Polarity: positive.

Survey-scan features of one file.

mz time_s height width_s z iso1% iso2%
108.021 760 1.1e1 5 - - -
468.383 761 5.7e1 3 - - -
243.888 761 2.8e1 5 - - -
110.520 761 1.3e1 8 - - -
113.963 761 7.2e1 19 - - -
115.968 761 3.9e1 7 - - -
128.948 761 3.0e1 6 - - -
167.993 761 1.4e1 5 - - -
100.011 762 2.2e1 5 - - -
469.394 762 1.7e1 4 - - -
124.978 762 8.7e0 3 - - -
110.966 762 1.1e1 6 - - -
140.992 763 4.5e1 6 - - -
165.982 763 4.3e1 6 - - -
468.393 764 5.8e1 4 - - -
156.995 764 1.8e1 4 - - -
452.348 764 6.6e0 5 - - -
139.991 765 1.0e2 17 - - -
186.969 765 6.2e1 8 - - -
178.994 765 2.1e1 6 - - -
473.340 765 7.5e1 9 - - -
588.356 765 2.3e1 8 - - -
166.971 766 1.6e1 4 - - -
101.504 766 1.0e1 7 - - -
619.260 766 4.1e0 4 - - -
182.967 767 9.4e1 4 - - -
112.516 767 3.1e1 4 - - -
282.902 767 1.2e1 4 - - -
113.018 768 3.8e1 11 - - -
111.522 768 5.6e1 5 - - -
469.371 768 1.0e1 5 - - -
619.260 768 4.1e0 4 - - -
100.508 769 7.8e1 65 - - -
517.365 769 2.6e1 6 - - -
589.321 769 7.1e0 4 - - -
100.011 769 2.6e1 3 - - -
284.909 769 1.7e1 4 - - -
153.958 769 1.1e1 3 - - -
140.998 770 5.1e1 5 - - -
128.952 770 3.4e1 5 - - -
430.318 770 3.3e1 3 - - -
243.896 770 4.0e1 5 - - -
113.015 770 2.9e1 5 - - -
154.973 771 7.1e1 6 - - -
223.992 771 5.8e1 21 - - -
111.978 771 1.4e1 4 - - -
155.987 771 1.1e1 4 - - -
172.975 771 7.1e0 3 - - -
101.507 772 9.8e0 4 - - -
385.293 772 9.5e1 19 - - -
101.072 772 2.0e1 7 - - -
126.971 772 1.7e1 4 - - -
245.878 772 1.5e1 5 - - -
112.966 773 9.8e0 4 - - -
158.961 773 6.3e1 4 - - -
813.459 774 2.1e1 4 - - -
195.994 775 2.8e1 5 - - -
144.984 775 2.0e1 9 - - -
151.003 775 6.1e0 2 - - -
154.978 775 7.4e1 3 - - -
812.473 775 5.1e1 6 - - -
747.421 776 2.1e1 4 - - -
658.490 776 8.1e0 5 - - -
130.965 776 1.8e1 3 - - -
465.221 777 5.5e1 4 - - -
110.518 777 7.0e0 6 - - -
896.497 777 3.9e1 4 - - -
128.954 777 3.8e1 6 - - -
142.985 777 2.6e1 5 - - -
124.961 777 2.0e1 5 - - -
689.393 777 8.1e0 4 - - -
172.975 778 1.5e1 4 - - -
335.259 779 5.9e1 24 - - -
429.311 779 5.6e1 4 - - -
143.960 779 5.6e1 4 - - -
125.970 779 3.4e1 5 - - -
466.710 779 1.8e1 3 - - -
146.982 780 1.2e1 6 - - -
102.026 780 6.1e0 7 - - -
429.319 781 5.8e1 4 - - -
241.891 781 4.5e1 4 - - -
130.972 781 1.5e1 5 - - -
138.977 781 2.2e1 3 - - -
111.521 782 6.4e1 27 - - -
497.304 782 1.5e1 5 - - -
619.446 782 1.5e1 4 - - -
108.014 782 1.2e1 4 - - -
182.970 782 1.1e2 14 - - -
873.538 782 7.6e1 5 - - -
112.515 782 3.7e1 5 - - -
926.424 782 2.2e1 4 - - -
694.453 782 1.9e1 4 - - -
896.515 783 7.4e1 11 - - -
154.974 783 7.1e1 6 - - -
722.528 783 1.2e1 5 - - -
549.420 783 7.3e1 6 - - -
142.990 783 3.0e1 9 - - -
271.088 783 2.2e1 4 - - -
184.988 784 8.2e1 16 - - -
814.431 784 1.6e1 4 - - -
155.981 784 8.7e0 4 - - -
896.498 784 6.9e1 4 - - -
659.368 784 5.8e1 9 - - -
113.966 784 5.7e1 10 - - -
927.411 784 2.4e1 6 - - -
748.427 784 1.0e1 6 - - -
465.218 785 8.8e1 11 - - -
813.470 785 2.6e1 8 - - -
117.973 785 5.7e0 3 - - -
711.464 785 7.4e1 4 1 49 -
145.959 785 3.2e1 7 - - -
108.023 785 1.2e1 6 - - -
898.477 785 1.1e1 5 - - -
711.474 786 9.7e1 9 - - -
128.955 786 3.0e1 13 - - -
975.462 786 1.7e1 4 - - -
929.431 786 9.3e0 5 - - -
276.899 786 6.1e0 4 - - -
532.408 786 5.4e1 4 - - -
353.268 786 4.0e1 13 - - -
684.475 786 6.1e0 3 - - -
124.960 787 1.8e1 5 - - -
363.303 787 1.6e1 4 - - -
114.019 787 1.1e1 3 - - -
114.073 787 8.4e0 2 - - -
156.993 788 2.0e1 5 - - -
342.268 788 1.1e1 4 - - -
182.969 788 1.0e2 10 - - -
113.963 788 5.7e1 10 - - -
282.909 788 1.7e1 3 - - -
180.007 788 9.1e0 3 - - -
158.965 789 6.0e1 5 - - -
112.516 789 3.2e1 6 - - -
297.236 789 1.4e1 6 - - -
545.371 789 2.4e1 4 - - -
130.960 789 1.6e1 6 - - -
101.070 790 2.1e1 10 - - -
634.434 790 1.9e1 5 - - -
895.502 790 6.7e1 4 - - -
419.279 790 2.0e1 5 - - -
115.963 791 3.3e1 8 - - -
100.011 791 2.3e1 5 - - -
144.977 791 2.3e1 5 - - -
313.903 791 1.2e1 4 - - -
139.993 791 1.1e2 5 - - -
224.995 791 2.0e1 5 - - -
125.957 791 1.9e1 5 - - -
524.491 791 5.8e0 3 - - -
101.010 792 1.2e1 13 - - -
223.992 793 7.4e1 18 - - -
149.984 793 2.3e1 4 - - -
463.295 793 1.1e1 5 - - -
140.998 794 5.3e1 7 - - -
158.967 795 6.2e1 5 - - -
112.519 795 3.7e1 10 - - -
137.967 795 3.1e1 7 - - -
241.887 796 6.0e1 12 - - -
527.428 796 1.8e1 6 - - -
115.962 796 3.1e1 5 - - -
101.007 796 1.2e1 10 - - -
610.584 796 1.0e1 4 - - -
108.022 797 1.4e1 7 - - -
443.335 797 1.2e1 3 - - -
213.896 797 1.1e1 5 - - -
111.973 797 1.5e1 4 - - -
243.888 798 4.1e1 5 - - -
335.259 798 2.5e1 5 - - -
108.961 798 2.2e1 5 - - -
101.066 798 1.5e1 4 - - -
672.634 798 7.1e0 4 - - -
114.071 798 7.1e0 2 - - -
186.982 798 4.9e1 4 - - -
510.298 798 1.9e1 3 - - -
139.990 800 1.1e2 39 - - -
154.971 800 5.8e1 4 - - -
101.500 800 8.1e0 5 - - -
443.329 801 2.3e1 5 - - -
604.575 802 6.1e0 5 - - -
143.964 802 7.6e1 27 - - -
113.964 802 5.0e1 16 1 12 -
138.974 803 1.9e1 3 - - -
869.486 803 1.2e1 4 - - -
100.010 803 2.2e1 12 - - -
124.954 803 1.1e1 4 - - -
158.965 804 5.1e1 8 - - -
117.963 804 1.7e1 9 - - -
473.145 804 1.0e1 3 - - -
491.262 804 3.8e1 3 - - -
115.968 804 3.7e1 5 - - -
128.958 804 2.2e1 6 - - -
149.990 804 1.4e1 4 - - -
113.520 804 8.1e0 7 - - -
133.943 804 4.1e0 6 - - -
256.929 805 1.1e1 4 - - -
110.514 805 1.0e1 4 - - -
444.339 805 1.1e1 3 - - -
108.021 806 1.3e1 5 - - -
483.148 807 1.0e1 5 - - -
531.277 807 7.7e1 3 - - -
335.250 807 2.1e1 5 - - -
